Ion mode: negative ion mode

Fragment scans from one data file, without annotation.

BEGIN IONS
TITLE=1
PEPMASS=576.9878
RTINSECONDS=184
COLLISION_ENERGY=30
96.8558 41
96.8628 100
END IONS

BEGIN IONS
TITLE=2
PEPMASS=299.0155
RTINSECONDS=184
297.0197 6
299.0165 100
END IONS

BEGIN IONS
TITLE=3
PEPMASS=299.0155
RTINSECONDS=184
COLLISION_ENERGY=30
271.0229 50
299.0170 100
END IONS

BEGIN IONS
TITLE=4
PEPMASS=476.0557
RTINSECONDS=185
297.0197 6
299.0165 100
300.0197 15
471.0579 6
473.0734 22
474.0773 6
476.0557 82
END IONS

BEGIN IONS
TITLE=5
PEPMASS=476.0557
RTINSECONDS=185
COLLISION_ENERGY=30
96.8572 100
96.8643 54
END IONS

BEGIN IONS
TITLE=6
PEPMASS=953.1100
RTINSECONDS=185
953.1107 100
END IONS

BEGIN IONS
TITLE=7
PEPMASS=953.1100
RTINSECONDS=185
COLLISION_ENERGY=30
72.3954 68
96.8620 100
END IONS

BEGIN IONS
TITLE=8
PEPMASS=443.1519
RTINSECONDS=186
443.1519 100
END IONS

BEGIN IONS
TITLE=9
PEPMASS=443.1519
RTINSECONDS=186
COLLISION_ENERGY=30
59.0118 100
71.0117 31
443.1543 30
END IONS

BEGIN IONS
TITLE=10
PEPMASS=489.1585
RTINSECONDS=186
463.0881 100
464.0893 22
465.0898 3
END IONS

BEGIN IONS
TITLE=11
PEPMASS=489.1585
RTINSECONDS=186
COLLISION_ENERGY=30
59.0117 48
72.4465 70
96.8622 100
443.1537 65
END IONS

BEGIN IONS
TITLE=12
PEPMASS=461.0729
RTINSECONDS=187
443.1519 72
444.1563 16
445.1592 4
457.0781 16
458.0818 4
461.0739 100
END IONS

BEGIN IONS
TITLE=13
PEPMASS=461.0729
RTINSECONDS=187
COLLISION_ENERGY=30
96.8585 44
270.0143 37
298.0095 24
299.0168 29
461.0699 100
END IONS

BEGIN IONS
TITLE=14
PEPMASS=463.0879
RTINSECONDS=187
443.1519 1
461.0739 2
463.0881 100
END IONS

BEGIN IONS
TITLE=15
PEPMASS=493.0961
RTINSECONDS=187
493.0956 100
END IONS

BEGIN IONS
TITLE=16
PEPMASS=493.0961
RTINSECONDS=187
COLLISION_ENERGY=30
493.0963 100
END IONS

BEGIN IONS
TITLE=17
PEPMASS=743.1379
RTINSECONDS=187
743.1400 100
END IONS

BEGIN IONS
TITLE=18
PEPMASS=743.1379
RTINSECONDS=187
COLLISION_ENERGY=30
72.9527 58
96.8599 100
END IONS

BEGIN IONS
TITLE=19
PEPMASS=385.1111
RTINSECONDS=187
385.1113 100
END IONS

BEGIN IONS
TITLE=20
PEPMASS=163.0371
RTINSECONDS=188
133.0116 100
163.0374 73
END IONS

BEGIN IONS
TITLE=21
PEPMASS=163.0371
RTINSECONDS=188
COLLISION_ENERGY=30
119.0474 100
163.0368 7
END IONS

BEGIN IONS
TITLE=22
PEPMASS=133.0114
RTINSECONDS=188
129.0160 1
133.0116 100
END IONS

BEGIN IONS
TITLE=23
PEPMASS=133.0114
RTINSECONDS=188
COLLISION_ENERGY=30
71.0114 83
96.8599 64
115.0008 100
END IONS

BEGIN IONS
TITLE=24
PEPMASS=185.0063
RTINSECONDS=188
137.0211 3
141.0165 69
142.0201 3
185.0064 100
END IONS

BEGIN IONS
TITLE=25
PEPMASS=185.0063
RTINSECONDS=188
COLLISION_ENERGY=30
69.0323 24
72.9908 9
96.8582 14
97.0266 100
141.0163 16
END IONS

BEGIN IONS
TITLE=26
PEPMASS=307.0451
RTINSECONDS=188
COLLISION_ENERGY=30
96.8574 16
97.0265 98
141.0167 100
185.0054 16
END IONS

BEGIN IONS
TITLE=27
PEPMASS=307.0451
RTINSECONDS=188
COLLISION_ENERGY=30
73.3981 45
96.8590 64
97.0267 100
141.0166 73
END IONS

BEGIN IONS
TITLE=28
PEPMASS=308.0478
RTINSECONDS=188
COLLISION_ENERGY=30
96.8610 18
97.0267 100
98.0300 56
141.0163 95
142.0199 75
END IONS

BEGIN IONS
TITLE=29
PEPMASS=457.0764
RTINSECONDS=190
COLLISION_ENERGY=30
341.0617 100
END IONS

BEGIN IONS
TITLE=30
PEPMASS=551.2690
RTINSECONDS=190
551.2692 100
END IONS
